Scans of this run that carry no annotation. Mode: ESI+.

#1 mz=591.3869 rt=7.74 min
277.210   42; 279.117   125; 281.127   182; 283.134   46;
299.147   45; 335.141   55; 337.160   101; 341.302   49;
589.378   148; 591.380   999

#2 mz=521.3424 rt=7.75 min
181.087   22; 183.108   33; 211.093   182; 245.123   26;
245.139   23; 267.117   27; 311.256   32; 519.330   26;
519.352   27; 521.343   999

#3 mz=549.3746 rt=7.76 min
209.044   26; 209.082   72; 211.097   57; 239.090   101;
267.123   52; 313.266   22; 339.287   50; 481.311   27;
547.357   369; 549.372   999

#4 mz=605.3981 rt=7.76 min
177.138   42; 200.948   57; 267.120   92; 381.293   49;
549.371   46; 571.345   87; 602.347   46; 603.293   45;
603.390   194; 605.403   999

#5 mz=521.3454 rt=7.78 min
183.096   55; 184.069   51; 209.084   58; 211.091   178;
217.137   51; 225.115   53; 311.257   57; 339.286   73;
519.360   76; 521.345   999

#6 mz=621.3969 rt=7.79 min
311.141   203; 393.969   183; 413.976   212; 455.989   290;
475.988   272; 477.988   494; 540.004   999; 558.019   505;
619.435   315; 621.397   784

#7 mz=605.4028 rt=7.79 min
200.951   123; 239.232   77; 267.078   61; 269.094   84;
295.113   63; 313.268   73; 319.227   69; 603.295   118;
603.381   190; 605.401   999

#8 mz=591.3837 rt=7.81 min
107.086   83; 253.105   97; 279.123   127; 281.141   119;
283.119   110; 521.376   268; 522.376   124; 589.375   306;
589.494   105; 591.382   999

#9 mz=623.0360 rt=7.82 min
331.957   136; 393.967   254; 415.969   135; 455.997   148;
475.985   270; 477.991   336; 540.004   999; 558.018   242;
621.397   525; 623.031   763

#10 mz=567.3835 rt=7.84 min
253.104   91; 255.068   60; 255.121   473; 257.136   59;
269.129   56; 311.147   96; 313.274   175; 564.358   78;
565.373   389; 567.385   999

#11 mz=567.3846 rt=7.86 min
226.952   36; 253.104   79; 255.123   256; 256.125   35;
269.139   23; 311.140   89; 312.150   47; 313.271   47;
565.367   310; 567.383   999

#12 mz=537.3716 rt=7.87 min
195.093   101; 211.095   159; 225.111   484; 227.123   146;
256.262   570; 283.264   369; 284.285   188; 311.289   442;
535.360   772; 537.373   999

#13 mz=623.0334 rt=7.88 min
313.270   162; 331.956   136; 393.970   221; 455.985   210;
475.993   225; 477.991   406; 540.006   999; 558.010   309;
621.399   438; 623.029   798

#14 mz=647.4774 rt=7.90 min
184.074   44; 293.201   63; 321.237   61; 323.224   42;
349.217   48; 367.234   50; 377.250   49; 645.402   51;
645.448   59; 647.487   999

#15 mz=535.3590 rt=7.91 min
225.110   131; 226.116   20; 227.127   11; 281.135   48;
283.141   9; 311.254   28; 312.259   12; 333.243   13;
533.361   10; 535.358   999

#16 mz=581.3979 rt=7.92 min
267.119   130; 269.137   143; 270.141   36; 297.131   53;
297.167   57; 323.157   43; 325.168   44; 578.352   41;
579.384   810; 581.396   999

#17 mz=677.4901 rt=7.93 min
184.073   999; 185.077   59; 323.219   72; 351.245   75;
675.475   134; 677.489   579

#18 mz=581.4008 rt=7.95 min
267.115   72; 297.142   90; 297.168   164; 298.179   41;
313.270   48; 353.196   66; 511.349   55; 578.362   53;
579.391   499; 581.400   999

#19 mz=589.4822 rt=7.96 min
109.106   229; 129.072   252; 149.133   204; 225.115   202;
253.104   334; 255.116   279; 299.259   205; 525.376   314;
587.388   252; 589.481   999

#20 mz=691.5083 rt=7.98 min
184.075   146; 313.274   32; 337.225   32; 353.228   161;
381.216   91; 409.251   94; 688.488   70; 689.366   33;
689.487   255; 691.507   999

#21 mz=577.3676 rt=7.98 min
237.112   173; 265.105   77; 267.119   260; 281.142   98;
313.279   94; 323.129   104; 509.348   205; 510.333   126;
575.397   284; 577.374   999

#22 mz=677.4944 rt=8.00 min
184.073   855; 323.223   39; 351.251   62; 379.247   38;
675.451   48; 675.476   56; 677.495   999

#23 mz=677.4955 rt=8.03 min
184.074   999; 185.077   72; 351.250   47; 367.246   62;
675.470   77; 677.495   971

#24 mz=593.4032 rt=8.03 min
253.111   23; 255.112   25; 281.137   368; 282.138   47;
313.272   36; 337.161   96; 523.333   36; 523.365   44;
591.404   52; 593.402   999

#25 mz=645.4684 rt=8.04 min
291.202   81; 319.226   75; 320.207   28; 321.245   38;
347.215   53; 349.212   27; 375.245   71; 378.281   34;
643.448   66; 645.472   999

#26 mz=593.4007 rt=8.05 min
279.117   88; 281.132   138; 282.135   38; 313.264   24;
337.163   39; 523.349   43; 523.403   20; 524.361   16;
591.390   103; 593.401   999

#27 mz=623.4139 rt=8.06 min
311.147   393; 312.150   55; 367.172   136; 455.984   55;
475.991   70; 477.986   87; 540.004   187; 558.014   68;
621.439   120; 623.411   999

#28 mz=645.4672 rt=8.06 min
291.193   129; 319.221   99; 320.227   24; 337.247   26;
347.224   34; 375.251   37; 377.261   32; 643.407   31;
643.453   63; 645.467   999

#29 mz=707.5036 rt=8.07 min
184.073   612; 209.119   33; 351.247   56; 367.205   33;
395.227   46; 407.276   38; 704.429   36; 705.407   62;
705.491   157; 707.505   999

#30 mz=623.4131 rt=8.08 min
311.146   218; 367.176   63; 455.995   39; 475.999   40;
477.987   58; 540.008   164; 558.017   64; 620.419   31;
621.443   71; 623.412   999

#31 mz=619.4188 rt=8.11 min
279.121   65; 281.138   154; 393.965   55; 413.979   65;
455.986   69; 477.978   73; 540.007   213; 558.012   56;
617.411   108; 619.419   999

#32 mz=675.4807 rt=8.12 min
184.073   999; 185.076   48; 200.953   103; 323.218   44;
351.251   69; 673.463   85; 675.480   959

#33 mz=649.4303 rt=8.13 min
311.146   294; 312.149   42; 365.226   30; 367.170   95;
549.376   30; 581.402   37; 646.468   99; 647.349   30;
647.488   204; 649.427   999

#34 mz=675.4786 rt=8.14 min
184.073   999; 185.076   47; 200.954   67; 323.208   53;
351.248   40; 673.476   71; 675.480   894

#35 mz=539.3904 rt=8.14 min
200.948   205; 209.120   84; 253.145   56; 256.262   161;
283.262   54; 284.296   56; 311.300   79; 536.368   77;
537.375   510; 539.392   999

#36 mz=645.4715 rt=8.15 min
139.109   65; 291.193   212; 309.135   85; 311.150   327;
319.228   160; 331.183   103; 347.213   79; 375.244   71;
643.451   822; 645.463   999

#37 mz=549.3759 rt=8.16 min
181.087   15; 189.100   18; 211.095   126; 212.099   16;
213.114   25; 267.121   35; 339.285   35; 547.357   17;
547.397   15; 549.374   999

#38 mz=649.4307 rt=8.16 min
174.946   61; 311.145   264; 312.139   53; 313.273   77;
339.214   39; 367.166   90; 646.471   75; 647.369   78;
647.473   426; 649.430   999

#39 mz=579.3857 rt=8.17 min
239.094   62; 241.103   36; 255.116   36; 267.102   119;
269.138   80; 281.140   74; 313.271   64; 323.137   87;
577.398   168; 579.386   999

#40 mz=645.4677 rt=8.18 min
97.104   150; 291.187   120; 293.209   90; 311.124   56;
319.219   155; 335.177   60; 347.215   84; 643.304   62;
643.458   999; 645.467   804

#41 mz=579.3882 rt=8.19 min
163.111   68; 239.092   92; 267.121   181; 269.136   212;
313.286   104; 323.136   80; 408.310   70; 509.341   80;
577.403   309; 579.383   999

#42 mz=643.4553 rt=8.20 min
291.193   102; 319.222   112; 331.179   70; 347.228   73;
375.248   62; 387.224   60; 640.450   72; 641.416   61;
641.451   86; 643.452   999

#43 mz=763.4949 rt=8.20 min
184.076   321; 203.135   130; 465.234   193; 467.262   210;
561.371   235; 563.376   147; 693.511   135; 760.519   156;
761.502   357; 763.504   999

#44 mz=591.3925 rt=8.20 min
251.094   118; 253.103   153; 279.107   82; 281.138   183;
283.151   83; 297.174   100; 313.273   86; 523.366   241;
589.368   232; 591.390   999

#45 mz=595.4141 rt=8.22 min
200.950   53; 253.109   91; 281.130   83; 283.152   134;
313.275   90; 537.379   111; 538.368   70; 592.403   80;
593.412   454; 595.418   999

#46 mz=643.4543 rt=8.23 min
125.092   80; 291.182   95; 319.222   212; 331.198   76;
335.224   68; 347.213   94; 349.237   69; 375.235   104;
640.420   107; 643.450   999

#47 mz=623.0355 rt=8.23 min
393.983   195; 413.981   222; 455.991   189; 475.993   304;
477.992   459; 540.005   999; 557.999   331; 620.422   181;
620.465   177; 621.428   735

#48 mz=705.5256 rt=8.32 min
125.002   40; 184.074   556; 226.952   54; 351.251   153;
352.256   53; 377.268   36; 407.279   55; 702.495   36;
703.493   143; 705.527   999

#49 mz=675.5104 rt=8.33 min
184.074   818; 200.952   370; 367.245   169; 377.270   100;
423.267   78; 537.368   136; 538.376   118; 673.418   201;
673.496   579; 675.517   999

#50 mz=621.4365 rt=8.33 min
413.979   218; 415.968   225; 455.985   212; 475.997   210;
477.989   295; 540.005   999; 558.007   298; 619.420   280;
619.451   365; 621.430   674

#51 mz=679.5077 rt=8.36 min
184.073   48; 200.955   48; 313.268   20; 367.243   163;
368.252   22; 423.267   72; 609.447   24; 676.517   40;
677.492   135; 679.511   999

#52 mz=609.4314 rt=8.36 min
151.112   23; 200.952   134; 297.098   23; 297.166   288;
298.165   43; 313.273   65; 353.190   101; 539.392   27;
607.418   54; 609.433   999

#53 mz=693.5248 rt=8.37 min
184.072   413; 185.078   66; 216.923   68; 226.947   108;
353.221   128; 677.489   58; 690.499   163; 691.402   71;
691.492   369; 693.523   999

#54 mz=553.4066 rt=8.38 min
209.115   28; 225.112   43; 239.126   52; 241.139   92;
242.146   20; 297.167   29; 313.272   49; 521.381   23;
551.391   323; 553.405   999

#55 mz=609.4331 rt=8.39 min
200.951   115; 297.168   216; 298.166   36; 313.270   48;
353.189   88; 539.385   22; 553.402   58; 607.380   35;
607.423   59; 609.434   999

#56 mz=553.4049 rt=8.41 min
209.114   67; 225.107   21; 241.139   121; 242.142   21;
243.164   20; 297.168   59; 313.270   44; 521.379   20;
551.388   150; 553.404   999

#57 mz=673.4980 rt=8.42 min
184.075   215; 200.950   158; 313.275   39; 319.223   114;
320.232   47; 336.928   37; 375.250   69; 609.430   41;
671.474   95; 673.503   999

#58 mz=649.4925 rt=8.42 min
174.956   66; 309.175   67; 311.143   162; 313.269   68;
337.235   96; 646.443   93; 647.344   100; 647.415   222;
647.485   602; 649.499   999

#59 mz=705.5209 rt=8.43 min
184.074   230; 226.952   58; 339.293   30; 351.253   39;
367.243   88; 368.247   34; 423.271   46; 703.393   43;
703.511   474; 705.526   999

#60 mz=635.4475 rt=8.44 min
183.138   26; 226.949   90; 297.166   219; 298.165   29;
339.284   35; 353.188   77; 354.194   29; 633.432   89;
633.465   87; 635.447   999

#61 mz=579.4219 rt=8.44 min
209.115   28; 239.125   44; 241.143   89; 242.140   15;
295.151   25; 297.165   20; 339.288   43; 547.409   21;
577.409   195; 579.420   999

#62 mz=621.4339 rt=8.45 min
281.130   160; 393.971   231; 455.988   175; 477.986   309;
540.007   737; 551.383   192; 553.411   309; 558.012   204;
619.437   238; 621.434   999

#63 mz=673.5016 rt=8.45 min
184.073   276; 200.954   222; 319.222   178; 337.229   55;
340.288   48; 365.232   57; 375.237   74; 376.258   55;
671.486   318; 673.495   999

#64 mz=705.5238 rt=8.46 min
184.075   307; 226.950   74; 319.203   48; 351.249   101;
367.246   73; 375.257   47; 407.276   53; 423.272   69;
703.513   696; 705.526   999

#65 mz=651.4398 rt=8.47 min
174.949   65; 200.951   84; 311.142   139; 337.236   94;
367.173   111; 580.424   74; 648.466   161; 649.337   43;
649.500   999; 651.440   978

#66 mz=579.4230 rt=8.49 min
209.113   76; 227.128   33; 241.143   143; 242.150   34;
283.149   49; 293.199   43; 297.163   115; 339.287   94;
577.415   301; 579.421   999

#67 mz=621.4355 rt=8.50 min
393.974   201; 475.985   199; 477.997   333; 540.007   994;
551.392   336; 553.409   272; 558.011   295; 619.420   494;
619.451   461; 621.435   999

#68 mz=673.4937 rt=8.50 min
184.071   183; 200.953   330; 319.221   167; 365.229   387;
375.251   199; 421.249   147; 507.369   131; 577.409   145;
671.484   999; 673.498   856

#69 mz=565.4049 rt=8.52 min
158.966   82; 226.949   116; 253.108   49; 253.141   297;
254.144   42; 309.165   78; 313.271   61; 563.344   58;
563.392   114; 565.407   999

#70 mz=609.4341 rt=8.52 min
200.949   832; 226.952   127; 269.132   116; 297.168   157;
313.272   166; 314.273   75; 323.213   176; 336.929   143;
607.443   778; 609.430   999

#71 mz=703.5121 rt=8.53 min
184.073   211; 226.952   219; 351.245   49; 365.229   120;
421.254   50; 533.388   74; 565.402   96; 701.447   52;
701.496   71; 703.509   999

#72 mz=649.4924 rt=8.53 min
311.145   69; 335.220   111; 337.204   90; 337.225   80;
520.357   70; 579.427   118; 646.456   109; 647.381   154;
647.480   906; 649.501   999

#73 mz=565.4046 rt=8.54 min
158.962   51; 225.109   36; 226.951   93; 253.142   194;
254.152   49; 309.163   100; 313.272   63; 314.284   35;
563.404   104; 565.405   999

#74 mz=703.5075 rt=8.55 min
158.964   35; 184.074   214; 226.954   134; 365.229   160;
366.230   35; 367.239   33; 421.255   71; 533.372   54;
603.419   61; 703.509   999

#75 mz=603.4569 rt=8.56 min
123.086   47; 200.951   79; 293.211   93; 305.185   40;
305.207   42; 312.264   57; 313.274   106; 601.391   65;
601.429   70; 603.454   999

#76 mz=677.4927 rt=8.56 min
184.074   215; 200.954   586; 336.924   97; 365.231   163;
367.243   137; 423.270   89; 674.466   149; 674.507   116;
675.516   530; 677.491   999

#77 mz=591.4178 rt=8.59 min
184.888   58; 200.955   32; 252.875   54; 253.138   109;
254.136   40; 309.167   114; 320.854   48; 339.283   32;
589.434   62; 591.425   999

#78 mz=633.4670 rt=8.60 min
158.963   96; 226.951   185; 323.220   237; 324.226   79;
379.241   96; 565.408   359; 566.402   194; 567.405   83;
631.454   119; 633.466   999

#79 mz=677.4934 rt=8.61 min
184.073   479; 200.951   974; 321.230   99; 336.927   104;
365.233   172; 367.238   204; 505.333   97; 674.492   160;
675.509   804; 677.489   999

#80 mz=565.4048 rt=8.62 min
158.962   20; 225.110   151; 226.110   13; 226.949   25;
281.135   42; 282.140   16; 341.299   33; 342.311   11;
563.394   11; 565.404   999

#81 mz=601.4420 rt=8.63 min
135.006   42; 159.977   41; 200.954   210; 226.949   86;
291.189   104; 292.202   75; 347.217   72; 349.232   43;
599.446   43; 601.441   999

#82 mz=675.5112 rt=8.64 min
184.073   270; 200.951   741; 225.113   109; 335.214   92;
336.927   154; 365.219   122; 367.246   93; 421.248   100;
673.471   616; 675.509   999

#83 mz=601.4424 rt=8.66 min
135.002   79; 158.966   95; 190.925   71; 200.951   253;
226.952   178; 263.164   73; 291.189   266; 293.184   60;
347.210   101; 601.445   999

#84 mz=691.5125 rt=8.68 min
125.099   95; 184.071   999; 185.080   89; 216.928   93;
225.110   142; 226.952   174; 491.327   128; 689.408   91;
689.485   180; 691.508   511

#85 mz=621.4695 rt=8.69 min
323.220   177; 393.970   249; 415.972   198; 455.981   139;
475.997   173; 477.993   331; 540.007   742; 558.018   319;
619.449   329; 621.469   999

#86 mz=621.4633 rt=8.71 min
331.948   173; 393.979   202; 413.977   215; 455.981   194;
476.000   359; 477.985   311; 540.005   883; 558.023   398;
619.439   142; 621.465   999

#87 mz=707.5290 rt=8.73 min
184.075   415; 200.950   454; 226.947   142; 367.246   284;
423.198   101; 423.278   197; 535.362   97; 704.504   144;
705.497   894; 705.529   999

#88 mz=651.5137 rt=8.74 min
200.951   76; 226.959   66; 242.943   66; 252.865   47;
339.251   103; 340.239   52; 581.417   71; 648.481   166;
649.487   524; 651.517   999

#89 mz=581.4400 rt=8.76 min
184.890   66; 185.889   47; 200.960   69; 209.119   52;
239.129   97; 242.846   48; 285.242   45; 313.284   48;
579.422   350; 581.437   999

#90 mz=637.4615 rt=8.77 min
158.967   136; 200.957   68; 226.953   124; 297.131   92;
297.165   229; 353.192   141; 634.462   59; 635.395   68;
635.488   398; 637.458   999

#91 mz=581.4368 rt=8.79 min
184.886   41; 209.122   62; 225.113   32; 241.101   29;
241.141   176; 252.880   39; 297.166   66; 341.296   64;
579.421   274; 581.440   999

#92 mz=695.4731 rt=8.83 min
200.951   81; 226.952   198; 381.260   121; 437.229   67;
439.224   179; 631.488   113; 692.514   110; 693.387   144;
693.520   999; 695.480   792

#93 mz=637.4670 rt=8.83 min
158.964   42; 226.948   84; 297.167   44; 323.216   114;
351.250   93; 635.487   999; 637.476   201

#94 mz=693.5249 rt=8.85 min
109.105   82; 184.076   86; 216.923   126; 226.952   125;
381.244   123; 437.285   113; 491.337   74; 691.483   167;
691.507   176; 693.521   999

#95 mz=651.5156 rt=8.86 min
200.951   87; 310.928   100; 313.274   106; 337.230   94;
339.254   92; 395.281   159; 581.438   85; 648.493   91;
649.496   755; 651.509   999

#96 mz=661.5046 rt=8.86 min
252.863   47; 321.166   35; 351.245   251; 352.243   96;
407.283   73; 603.461   34; 605.467   49; 659.454   140;
659.486   207; 661.499   999

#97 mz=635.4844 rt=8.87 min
158.966   55; 226.954   86; 313.277   24; 323.218   166;
324.222   42; 351.250   31; 379.249   43; 632.491   201;
633.497   74; 635.484   999

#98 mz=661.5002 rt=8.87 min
200.954   18; 320.866   20; 323.193   18; 323.220   22;
351.249   133; 352.249   34; 407.267   38; 593.430   36;
659.474   48; 661.500   999

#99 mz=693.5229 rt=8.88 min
158.964   335; 184.074   496; 200.950   269; 216.926   283;
218.916   219; 226.947   651; 381.263   342; 519.362   421;
691.404   326; 691.498   999

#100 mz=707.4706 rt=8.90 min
184.073   79; 200.954   91; 225.108   106; 451.229   205;
505.349   136; 519.361   116; 677.488   103; 705.486   168;
705.524   253; 707.473   999

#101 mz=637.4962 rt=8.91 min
158.965   107; 200.949   58; 226.951   171; 323.216   264;
324.219   67; 325.235   66; 379.241   81; 635.328   44;
635.481   999; 637.492   389

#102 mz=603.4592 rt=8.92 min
200.951   34; 291.191   290; 292.193   22; 293.200   28;
313.277   66; 319.226   40; 347.221   50; 601.460   24;
601.525   30; 603.458   999

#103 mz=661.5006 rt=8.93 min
252.876   28; 323.219   171; 324.225   28; 339.287   28;
351.235   39; 379.246   44; 407.274   26; 659.444   24;
659.501   72; 661.497   999

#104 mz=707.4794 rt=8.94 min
184.076   452; 200.953   737; 225.106   362; 395.239   431;
451.236   368; 453.250   337; 505.354   387; 519.354   346;
637.504   338; 705.525   999

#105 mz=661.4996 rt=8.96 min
226.953   26; 323.218   103; 349.237   23; 351.238   49;
379.232   22; 593.443   25; 603.456   38; 658.504   21;
659.492   88; 661.499   999

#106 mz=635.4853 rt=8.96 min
158.965   158; 226.954   288; 267.160   34; 323.218   78;
324.227   35; 325.225   55; 632.475   121; 633.478   54;
633.513   71; 635.487   999

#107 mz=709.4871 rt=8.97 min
184.075   101; 200.956   346; 310.925   101; 451.228   102;
453.246   113; 691.505   111; 706.491   113; 706.534   102;
707.499   721; 709.491   999

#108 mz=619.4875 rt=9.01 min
331.952   122; 393.964   89; 415.974   115; 455.984   110;
476.003   97; 477.988   264; 540.007   385; 558.012   129;
617.475   911; 619.484   999

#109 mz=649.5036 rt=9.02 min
174.951   94; 200.952   51; 226.947   64; 310.919   58;
337.234   56; 351.249   206; 646.501   59; 647.370   39;
647.494   208; 649.498   999

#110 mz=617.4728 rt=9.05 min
218.924   39; 226.952   59; 291.192   48; 305.195   37;
319.220   114; 321.204   58; 349.236   60; 361.241   38;
615.444   45; 617.473   999

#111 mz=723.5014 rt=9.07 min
216.924   108; 225.107   161; 226.952   116; 465.248   91;
467.262   249; 519.311   141; 519.356   205; 521.379   197;
721.491   565; 723.494   999

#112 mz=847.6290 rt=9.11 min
200.953   999; 216.925   254; 226.958   482; 269.133   556;
281.134   244; 336.924   326; 591.384   188; 844.579   191;
845.591   539; 845.708   307

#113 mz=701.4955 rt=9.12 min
158.963   249; 200.948   74; 226.921   132; 226.953   734;
313.281   79; 631.494   105; 633.399   106; 633.500   999;
634.466   213; 634.506   356

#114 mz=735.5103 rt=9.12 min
158.967   168; 200.951   340; 225.116   177; 226.950   440;
479.253   150; 533.386   375; 534.367   129; 732.511   133;
733.515   439; 735.511   999

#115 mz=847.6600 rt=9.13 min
200.953   347; 216.921   116; 226.951   247; 242.932   90;
269.136   341; 368.886   90; 563.400   93; 591.395   80;
845.614   441; 847.661   999

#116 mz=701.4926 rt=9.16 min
158.961   113; 200.951   91; 226.952   409; 294.858   57;
319.183   56; 343.223   52; 633.389   90; 633.505   999;
634.507   500; 635.512   121

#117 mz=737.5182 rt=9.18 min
200.954   76; 225.109   177; 226.951   66; 481.279   177;
482.267   66; 519.368   120; 535.395   118; 536.401   62;
735.505   230; 737.520   999

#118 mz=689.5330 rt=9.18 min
184.073   78; 216.925   56; 226.950   65; 318.169   58;
351.248   101; 633.512   54; 686.523   56; 687.436   51;
687.510   184; 689.533   999

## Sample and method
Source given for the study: animalia
Acquired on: maXis
Preparation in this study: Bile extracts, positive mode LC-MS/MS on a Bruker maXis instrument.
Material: bile
Method: positive mode LC-MS/MS, maXis
Project: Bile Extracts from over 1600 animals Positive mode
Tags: Bile Acids, Animals, Bile Salts
